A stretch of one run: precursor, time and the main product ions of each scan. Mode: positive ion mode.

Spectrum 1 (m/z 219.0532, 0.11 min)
MZ	Rel. Int.
98.9713	1000
158.9892	256
159.0249	232
54.9853	49
71.9496	34
116.9806	20
203.1337	20
176.9999	20
177.0352	17
99.9749	13
56.9641	12

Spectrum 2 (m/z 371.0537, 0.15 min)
MZ	Rel. Int.
371.0538	1000
59.0621	637
195.0364	601
116.9682	392
329.0045	277
268.2626	250
354.3822	120
310.9137	113
268.9496	105
311.0099	100
232.9764	87
232.9884	81
129.0518	81
355.0783	67
335.2963	65
353.0406	53
251.0058	51
100.1106	50

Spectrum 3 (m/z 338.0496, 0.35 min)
MZ	Rel. Int.
179.0396	1000
177.0418	795
88.0638	166
71.0384	141
285.0453	119
232.0414	67
283.0485	62
196.0655	47
230.0464	46
73.0352	42
232.0564	29
90.0590	28
338.0465	20
105.0894	18
194.0704	12
287.0491	11
90.0689	10

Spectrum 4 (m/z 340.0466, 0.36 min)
MZ	Rel. Int.
179.0400	1000
177.0421	320
181.0375	308
71.0382	159
88.0643	151
287.0472	69
90.0619	66
73.0354	64
234.0389	62
285.0555	40
323.0951	38
105.0909	30
232.0406	26
323.1148	23
196.0678	22
143.0650	20
107.0887	19
126.0458	14

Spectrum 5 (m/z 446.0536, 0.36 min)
MZ	Rel. Int.
179.0416	1000
340.0440	806
177.0426	741
285.0465	701
338.0481	629
287.0493	264
181.0382	218
283.0515	201
230.0423	198
287.0354	195
446.0476	170
234.0383	157
232.0416	148
88.0632	113
71.0385	102
196.0695	87
90.0608	65
393.0556	60

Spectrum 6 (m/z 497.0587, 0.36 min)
MZ	Rel. Int.
285.0511	1000
177.0441	549
338.0499	528
283.0513	242
179.0404	240
232.0428	219
283.0738	181
223.8580	107
88.0717	101
174.8476	95
283.0370	60
172.8518	47

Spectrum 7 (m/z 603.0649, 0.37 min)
MZ	Rel. Int.
112.8953	1000
422.6633	907
114.8932	894
470.9301	548
320.7239	517
308.8521	486
470.5671	417
246.7773	378
292.8776	370
420.8517	370
136.9428	348
304.7383	336
262.7610	306
244.7793	301
306.7235	295
504.6879	270
380.6766	234
544.8906	225

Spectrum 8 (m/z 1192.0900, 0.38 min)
MZ	Rel. Int.
1192.0760	1000
914.2674	876
1094.2963	639
136.9412	508
1143.4866	435
1061.0890	419
1012.1402	410
210.8653	327
495.1676	286
750.5157	264
336.8953	236
310.8615	227
332.8937	227
262.7638	209
236.9068	198
292.8754	193
800.7077	182
308.8628	170

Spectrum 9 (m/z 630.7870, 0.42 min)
MZ	Rel. Int.
532.8204	1000
334.8956	986
294.8708	977
292.8763	880
236.9138	795
234.9184	685
136.9388	643
450.7983	584
532.8542	557
270.8299	547
112.8959	495
114.8930	466
332.8916	452
432.8699	423
138.9388	375
336.8881	375
238.9111	361
532.7941	341

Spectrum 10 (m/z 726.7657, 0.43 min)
MZ	Rel. Int.
628.8247	1000
332.8955	707
530.8385	671
334.8907	598
234.9182	565
292.8733	430
448.8073	331
236.9179	328
136.9393	307
316.9215	263
300.9497	260
528.8432	188
432.8749	185
726.7563	177
562.7521	168
472.8643	164
546.7996	160
594.8900	153

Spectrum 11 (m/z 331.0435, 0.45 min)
MZ	Rel. Int.
331.0449	1000
270.9502	459
287.0552	323
269.0419	228
225.0564	226
207.0451	143
251.0328	113
181.0644	68
165.0372	60
166.9487	59
243.0618	58
136.9407	33
249.0235	31
232.9928	30
124.0071	28
153.0324	28
163.0534	27
271.0202	26

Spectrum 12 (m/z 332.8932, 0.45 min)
MZ	Rel. Int.
136.9401	1000
234.9173	664
332.8949	176

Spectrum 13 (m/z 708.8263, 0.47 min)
MZ	Rel. Int.
610.8412	1000
512.8723	767
316.9158	645
234.9153	550
332.8978	480
708.8318	467
610.8823	394
528.8439	349
414.8985	341
664.8835	288
626.8716	240
136.9376	239
610.9243	177
648.7286	163
502.7072	143
218.9515	142
176.8746	127
512.8497	108

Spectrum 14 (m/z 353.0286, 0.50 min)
MZ	Rel. Int.
353.0275	1000
270.9474	409
271.0507	135
291.0240	132
247.0368	80
336.2501	76
112.8972	75
309.0350	49
293.0016	43
249.0178	41
254.9748	37
226.1932	29
165.9808	27
255.0787	27
136.9795	26
265.0454	25
232.9793	23
263.0389	23

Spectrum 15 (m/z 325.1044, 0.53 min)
MZ	Rel. Int.
325.1079	1000
308.2244	329
160.9024	119
208.1443	108
243.0248	88
124.1168	63
242.9445	58
243.0083	58
208.1708	54
176.8746	50
226.1815	28
149.1355	23
144.9241	23
59.0640	22

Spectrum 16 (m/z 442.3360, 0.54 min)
MZ	Rel. Int.
425.3105	1000
442.3366	762
117.0911	155
175.1351	153
233.1700	141
405.9644	122
59.0515	115
291.2110	82
405.9484	42
327.3096	35
349.2653	32
327.2841	28
425.3667	24
157.1293	19
59.0620	19
263.1997	19
382.1425	15
361.3068	15

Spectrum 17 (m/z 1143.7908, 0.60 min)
MZ	Rel. Int.
393.2865	1000
768.5361	710
376.2594	555
751.5120	298
1143.7886	153

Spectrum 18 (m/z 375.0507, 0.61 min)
MZ	Rel. Int.
176.0830	1000
177.0866	862
148.0511	413
149.0533	324
149.0894	124
148.0876	115
314.9897	65
133.0776	48
240.1151	47

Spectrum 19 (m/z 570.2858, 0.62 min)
MZ	Rel. Int.
195.0358	1000
570.2839	984
116.9687	137
376.2648	45
134.9799	28
152.9878	17

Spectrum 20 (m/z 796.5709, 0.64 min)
MZ	Rel. Int.
421.3213	1000
376.2602	418
796.5663	126
425.1344	58
414.2188	38
398.2329	34
414.1979	27
409.1611	14
419.9684	12

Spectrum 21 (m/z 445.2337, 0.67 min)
MZ	Rel. Int.
445.2324	1000
59.0635	377
271.2059	114
253.1955	61
427.2835	23
428.1359	19
157.1019	18
377.2630	10
159.1163	9
171.1167	8
358.1307	7
346.0318	6
385.0000	6
384.9736	6
385.1233	6
399.2902	5
147.1209	5
133.1017	5

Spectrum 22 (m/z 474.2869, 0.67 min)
MZ	Rel. Int.
59.0632	1000
414.2067	520
88.0776	110
60.0663	106
387.1798	49
411.9733	32
439.3296	24
376.2616	24

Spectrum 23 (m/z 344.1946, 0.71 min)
MZ	Rel. Int.
327.0809	1000
59.0631	497
344.1946	432
286.1421	336
85.0301	115
241.2383	102
201.0521	98
327.0070	86
251.0499	68
285.2099	60
327.2034	54
233.0333	53
153.0712	48
152.0617	43
174.9929	37
215.0294	35
215.0185	33
251.0179	32

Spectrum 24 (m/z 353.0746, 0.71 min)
MZ	Rel. Int.
353.0759	1000
232.9835	200
293.0061	160
250.9945	50
148.8918	49
263.0408	40
59.0627	30
223.0376	21
146.8778	19
232.9215	16
121.9903	16
293.0332	6

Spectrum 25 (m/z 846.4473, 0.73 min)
MZ	Rel. Int.
415.2096	1000
432.2390	458
846.4517	241
119.0845	84
281.1376	50
453.1558	44
135.0779	35
414.2181	35
295.1161	28
784.2536	19
281.1503	16
460.2617	13
295.1037	12

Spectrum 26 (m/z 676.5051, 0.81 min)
MZ	Rel. Int.
676.5092	1000
616.1766	783
659.4836	176
117.0921	27
175.1322	22
176.1343	19
557.1652	18
59.0517	17
290.2773	12
293.2185	12
235.1812	10
557.1810	9
398.2443	9
234.1773	9
557.1447	9
233.1815	8
350.2542	8
291.2163	8

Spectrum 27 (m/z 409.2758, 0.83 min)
MZ	Rel. Int.
392.2548	1000
308.1973	357
374.2468	240
409.2811	108
224.1428	42
207.1119	35
57.0725	22
207.1248	15
59.0627	13
374.2862	12
332.0435	12

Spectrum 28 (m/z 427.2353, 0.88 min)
MZ	Rel. Int.
427.2376	1000
59.0629	396
232.9934	45
390.9915	28
344.9946	28
410.2943	22
409.3385	18
323.0238	13
100.1153	7
263.0498	7
349.1974	6
339.0084	6
88.0804	6

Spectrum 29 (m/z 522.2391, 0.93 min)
MZ	Rel. Int.
449.1471	1000
393.0859	349
337.0264	110
522.2371	101
505.2125	77
260.9928	54
466.1724	14

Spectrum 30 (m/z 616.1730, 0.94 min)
MZ	Rel. Int.
616.1775	1000
557.1658	141
599.4392	32
498.1450	23
497.1404	10
233.1730	7
614.5090	5

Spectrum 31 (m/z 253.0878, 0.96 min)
MZ	Rel. Int.
195.0365	1000
116.9686	660
59.0629	376
253.0892	94
134.9781	56
152.9901	34
88.9374	28
114.9568	26
197.1206	13
236.1756	11

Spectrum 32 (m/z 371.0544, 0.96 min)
MZ	Rel. Int.
315.1465	1000
195.0344	821
175.0209	721
268.2660	694
59.0626	619
293.0152	363
315.1246	339
268.9509	313
250.9933	269
371.0515	245
308.2630	223
268.2536	208
259.0766	205
195.0488	178
232.9827	129
55.0545	94
251.1353	67
95.0839	41

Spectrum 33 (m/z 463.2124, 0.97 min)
MZ	Rel. Int.
463.2128	1000
59.0622	259
376.2565	143
365.1276	47
376.2911	26
88.0770	24
403.1456	22
321.1375	13
446.1234	12
428.3214	12
239.1305	11
380.9619	11
298.9847	10
245.1483	9
445.0979	8
428.2936	8
403.1238	7
342.9688	7

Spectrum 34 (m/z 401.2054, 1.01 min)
MZ	Rel. Int.
401.2054	1000
59.0622	474
296.9580	111
289.0729	96
340.9610	45
383.2991	42
239.1387	38
240.1364	37
214.9548	32
196.9522	30
192.9667	30
341.1019	28
276.9828	26
384.2876	24
383.3270	24
340.9839	23
338.9081	23
207.1535	18

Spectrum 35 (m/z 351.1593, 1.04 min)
MZ	Rel. Int.
277.0866	1000
193.0674	410
351.1576	158
334.2441	142
259.0728	115
293.0053	89
267.1122	85
231.0778	79
221.0982	77
333.2024	71
218.0605	57
233.0558	40
203.0809	37
149.0293	32
333.2230	24
295.0854	22
59.0599	15

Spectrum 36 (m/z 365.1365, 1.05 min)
MZ	Rel. Int.
365.1324	1000
244.9803	33
320.9500	25

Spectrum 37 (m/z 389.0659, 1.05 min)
MZ	Rel. Int.
195.0350	1000
116.9682	313
371.0530	202
372.2010	69
134.9772	53
152.9864	42
316.1373	20
329.0023	18
287.2157	10

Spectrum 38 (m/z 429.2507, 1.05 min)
MZ	Rel. Int.
429.2495	1000
268.2713	561
371.3436	361
59.0621	281
420.7824	240
308.9768	165
383.3412	153
249.1756	111
195.0368	109
369.0006	90
309.1728	82
235.0735	72
81.0723	42
59.0732	36
371.0441	30
324.9942	28
57.0701	24

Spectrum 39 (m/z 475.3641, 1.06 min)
MZ	Rel. Int.
475.3601	1000
376.2585	663
100.1136	63
372.9618	40
457.3452	34
419.2388	32
196.9346	22
307.0955	18
376.2991	10
363.1591	10
363.1779	10
292.9292	9
256.9612	8
195.0299	7
165.9854	7

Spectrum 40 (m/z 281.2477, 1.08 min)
MZ	Rel. Int.
281.2515	1000
100.9789	709
158.9955	688
221.0480	681
98.9764	633
202.0488	579
263.1954	578
245.2301	558
248.9850	482
263.2332	413
203.0519	363
97.1066	301
81.0720	298
159.0327	257
95.0883	241
239.0437	236
83.0827	232
123.1161	226

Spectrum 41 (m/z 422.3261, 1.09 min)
MZ	Rel. Int.
422.3257	1000
349.0959	180
405.1625	175
377.2534	44
85.0285	43
339.9719	43
377.2758	38
175.0141	33
405.3330	29
387.3228	29
387.2881	25
293.0327	23
144.1001	17
362.0349	14
116.9662	13
405.2904	11
141.0818	11
85.0454	10

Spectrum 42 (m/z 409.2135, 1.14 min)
MZ	Rel. Int.
392.2575	1000
59.0623	395
149.0225	234
374.2448	228
308.2032	145
392.2965	140
207.1194	127
365.0123	102
365.1714	102
356.0805	100
348.9296	99
135.1018	82
195.0380	74
390.9726	70
332.0586	65
286.9733	60
57.0782	40
123.0521	39

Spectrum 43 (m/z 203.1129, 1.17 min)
MZ	Rel. Int.
101.0076	1000
82.9998	487
143.0521	432
203.1092	312
111.0036	211
161.0642	193
143.0181	182
119.0159	145
143.0379	137
96.0689	112
125.0670	85
161.0942	72
155.0767	71
95.0590	56
59.0612	44
102.0123	19

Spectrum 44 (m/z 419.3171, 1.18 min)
MZ	Rel. Int.
419.3210	1000
314.9757	404
298.9583	345
149.0228	343
358.9469	216
402.3197	171
384.3207	167
195.0444	159
299.0303	148
402.3495	114
383.3377	112
57.0712	86
358.9755	81
59.0622	66
203.1822	41

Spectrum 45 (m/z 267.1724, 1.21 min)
MZ	Rel. Int.
98.9846	1000
267.1725	441
211.1126	290
155.0457	264
80.9762	58
161.1282	14

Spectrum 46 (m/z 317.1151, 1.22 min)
MZ	Rel. Int.
317.1169	1000
256.9667	381
300.2658	223
196.9525	211
196.9186	134
282.2568	90
169.8937	84
98.9779	59
274.9731	53
258.2542	52
256.9382	52
256.1413	34
96.0904	21
257.0128	17
59.0639	17

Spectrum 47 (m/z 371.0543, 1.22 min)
MZ	Rel. Int.
195.0386	1000
116.9719	390
59.0612	370
371.0542	294
329.0065	283
262.0990	253
129.0516	237
134.9759	182
116.9636	155
268.9516	128
59.0683	80
111.0437	55
275.2776	43
268.2606	43
184.8558	35

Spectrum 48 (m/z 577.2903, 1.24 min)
MZ	Rel. Int.
560.3915	1000
577.2831	555
59.0632	407
133.0899	398
559.3567	306
374.9358	251
560.3660	230
517.3087	196
517.1248	196
165.0900	194
321.2455	193
233.1826	165
234.1908	149
456.9432	138
195.0346	121
472.9727	94
448.2765	91
177.1060	86

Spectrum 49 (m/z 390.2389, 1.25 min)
MZ	Rel. Int.
390.2385	1000
306.1815	373
195.0355	141
196.0387	110
116.9679	85
372.0547	83
57.0731	60
355.2849	39
222.1298	37
117.9751	23
373.3080	22
355.0672	18
331.0416	17
349.0553	14
196.0610	13
302.9985	13
114.9555	12
373.3281	11

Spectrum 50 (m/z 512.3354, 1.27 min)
MZ	Rel. Int.
512.3322	1000
459.3839	250
441.3737	199
477.3944	199
184.0701	125
327.2048	105
495.3756	97
104.1073	79
495.3926	65
477.3744	56
495.4198	49
232.9888	44
234.0186	33
495.3271	32
441.3935	31
86.0987	20
104.1160	15
318.3092	13

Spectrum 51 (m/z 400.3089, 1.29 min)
MZ	Rel. Int.
271.1524	1000
383.2820	816
400.3064	599
121.0640	251
165.0887	169
233.1941	166
133.0891	154
89.0600	140
199.0752	136
303.2922	102
209.1188	83
257.9730	81
339.9763	69
88.0781	67
277.2289	63
57.0723	61
147.0740	61
382.0527	49

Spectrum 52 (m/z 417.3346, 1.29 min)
MZ	Rel. Int.
417.3345	1000
299.1506	149
400.2646	134
303.2995	133
357.1671	108
400.2481	86
399.3159	76
399.3335	76
381.2959	75
369.1770	73
195.0374	73
320.3103	68
383.2537	56
59.0627	51
107.0694	40
373.1658	37
335.1098	35
312.9273	34

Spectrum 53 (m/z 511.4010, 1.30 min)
MZ	Rel. Int.
390.9695	1000
440.3604	386
450.9939	217
306.8838	215
476.3760	134
158.1158	103
458.3638	88
195.0317	86
511.3976	46
59.0629	31
131.0826	23

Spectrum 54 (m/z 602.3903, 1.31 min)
MZ	Rel. Int.
544.3393	1000
184.0730	129
602.3904	99
526.3252	45
104.1064	29
542.3096	19
486.2771	13

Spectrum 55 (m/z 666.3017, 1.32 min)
MZ	Rel. Int.
666.3068	1000
606.2802	194
550.2582	135
184.0728	133
367.1859	111
542.3217	86
104.1076	72
184.0879	52
664.2654	50
606.3024	47
664.3309	17
472.3546	14
423.2242	13

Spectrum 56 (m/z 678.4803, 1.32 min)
MZ	Rel. Int.
678.4756	1000
661.4523	154
618.3048	135
291.2347	45
558.2799	29
133.0858	24
247.2053	20
618.1881	15
535.3103	14
177.1133	12
89.0614	12
616.2490	10
104.1111	10
273.2159	9
309.1842	9
221.1448	9
618.1522	8
209.1168	8

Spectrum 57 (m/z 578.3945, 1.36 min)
MZ	Rel. Int.
520.3399	1000
184.0734	150
578.3884	109
502.3271	75
104.1072	30
451.1631	13

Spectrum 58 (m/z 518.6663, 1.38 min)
MZ	Rel. Int.
184.0748	1000
455.1749	623
500.3195	301
502.3138	201
325.0186	162
319.2012	160
501.3565	151
483.4220	148
436.9752	141
487.7682	99
104.1061	84
111.1236	71
86.0956	42

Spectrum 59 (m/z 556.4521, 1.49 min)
MZ	Rel. Int.
521.4208	1000
539.4315	455
556.4484	382
503.4098	326
498.3471	175
391.3537	101
379.2836	81
184.0745	77
393.3752	64
467.3929	54
279.2348	52
371.2255	51
343.2557	49
485.4058	38
498.2784	38
245.2236	33
485.3872	33
415.2809	31

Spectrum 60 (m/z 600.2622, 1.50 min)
MZ	Rel. Int.
600.2627	1000
479.1857	179
59.0627	169
518.3206	150
540.2329	107
483.2519	81
459.2621	63
538.2208	60
542.3136	43
459.2371	38
583.4546	31
542.3405	24
437.1990	17
415.2532	16
104.1073	15
195.0253	14
582.3318	14
146.9799	12

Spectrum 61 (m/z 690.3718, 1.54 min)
MZ	Rel. Int.
496.3400	1000
184.0735	340
690.3725	219
217.0195	42
411.0451	38
478.3293	35
462.1870	21
412.0480	19
630.1833	18
218.0197	12
630.2322	11

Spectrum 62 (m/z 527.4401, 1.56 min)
MZ	Rel. Int.
527.4395	1000
59.0628	286
328.2075	55
327.1993	51
510.4129	44
238.9959	29
217.0157	24
195.0363	23
467.1843	20
89.0605	19
491.3614	15
386.2746	15
317.1786	15
426.1698	14
467.2124	14
133.0852	13
283.1648	12
468.2913	10

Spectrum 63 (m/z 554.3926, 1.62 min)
MZ	Rel. Int.
496.3398	1000
184.0735	175
554.3917	101
478.3279	90
104.1077	37
494.7583	11
313.2738	10

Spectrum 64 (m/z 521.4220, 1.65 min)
MZ	Rel. Int.
184.0732	1000
521.4172	633
462.2596	547
503.4211	249
104.1077	230
461.2483	220
503.3477	191
185.0775	183
105.1099	128
313.2626	118
485.3902	114
503.3290	90
405.3670	89
391.3513	80
195.0372	62
125.0001	50
60.0831	46
86.0953	45

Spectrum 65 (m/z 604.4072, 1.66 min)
MZ	Rel. Int.
546.3555	1000
184.0730	109
587.4227	65
528.3446	58
519.3241	26
460.2488	24
507.3259	23
104.1061	22
305.2483	16
544.3530	14
544.3341	13
587.4467	12
544.6120	11
507.8351	10

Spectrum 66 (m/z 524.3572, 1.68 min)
MZ	Rel. Int.
524.3616	1000
184.0731	396
185.0762	178
186.0773	82
506.3687	62
483.1701	37
124.9996	29
465.2708	18
86.0992	11
451.1598	9
195.0401	9
104.1058	7

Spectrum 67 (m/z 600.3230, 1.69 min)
MZ	Rel. Int.
518.3209	1000
600.3240	788
459.2487	498
437.2041	355
583.4443	99
540.3025	85
104.1075	63
540.3203	45
313.2782	45
146.9840	32
538.2828	25
262.0889	25
415.2577	22
346.0216	21
133.0825	19
89.0616	17
497.2047	16
496.3358	14

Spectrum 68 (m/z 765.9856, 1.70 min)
MZ	Rel. Int.
518.3214	1000
459.2501	344
765.9830	235
104.1071	46
460.2540	16
313.2777	13

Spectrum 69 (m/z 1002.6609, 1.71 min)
MZ	Rel. Int.
1002.6624	1000
496.3385	146
991.6777	126
518.3256	112
991.6425	108
534.2974	48
754.9896	24
616.1923	22
534.3207	20
999.4297	18
184.0742	15
459.2412	12
104.1087	10
544.3707	9
536.2709	9
519.3453	9
674.3298	9
748.2717	8

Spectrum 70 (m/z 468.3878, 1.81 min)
MZ	Rel. Int.
468.3874	1000
451.3623	814
283.1778	233
177.1120	104
89.0614	81
133.0865	75
415.3233	49
257.2455	37
71.0855	31
433.3515	27
301.2744	26
415.3590	22
169.1886	20
213.2235	16
239.1532	16
221.1469	15
113.1305	14
433.3033	13

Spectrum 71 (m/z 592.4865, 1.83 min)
MZ	Rel. Int.
557.4570	1000
279.2350	569
592.4922	257
532.3350	231
277.2163	172
575.4666	172
539.4392	112
534.3640	99
473.2680	66
449.3608	50
398.2416	44
95.0869	42
574.4598	41
473.2505	40
539.4653	40
521.4429	33
463.3749	32
445.3312	29

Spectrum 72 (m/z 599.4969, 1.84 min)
MZ	Rel. Int.
599.4970	1000
59.0628	157
217.0237	23
582.1758	20
195.0337	18
405.3408	13
539.2221	11
485.2772	10
581.3401	7
564.3330	7
544.3467	7

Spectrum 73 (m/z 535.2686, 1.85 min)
MZ	Rel. Int.
535.2742	1000
59.0623	235
195.0393	81
518.3871	75
414.9452	64
475.2103	59
504.3418	54
256.9725	50
184.0747	48
232.9811	36
517.3870	35
414.9684	33
256.9564	31
476.2444	29
104.1086	27
162.9492	22
229.0052	21
432.9625	18

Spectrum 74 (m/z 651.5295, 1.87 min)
MZ	Rel. Int.
651.5300	1000
59.0629	131
544.3433	59
457.3213	52
457.3589	24
349.2089	22
485.2605	17
184.0719	12
592.3334	12
195.0402	10
634.4697	9
346.0183	9
532.3323	9
542.6406	6
104.1094	5

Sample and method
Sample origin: Homo sapiens
Study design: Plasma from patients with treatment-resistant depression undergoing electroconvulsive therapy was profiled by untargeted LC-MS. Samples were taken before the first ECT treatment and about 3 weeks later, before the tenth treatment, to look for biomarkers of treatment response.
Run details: material: blood plasma; clinical group: treatment-resistant depression; treatment: electroconvulsive therapy; method: QTOF positive mode; time: about 3 weeks, before tenth ECT
Title: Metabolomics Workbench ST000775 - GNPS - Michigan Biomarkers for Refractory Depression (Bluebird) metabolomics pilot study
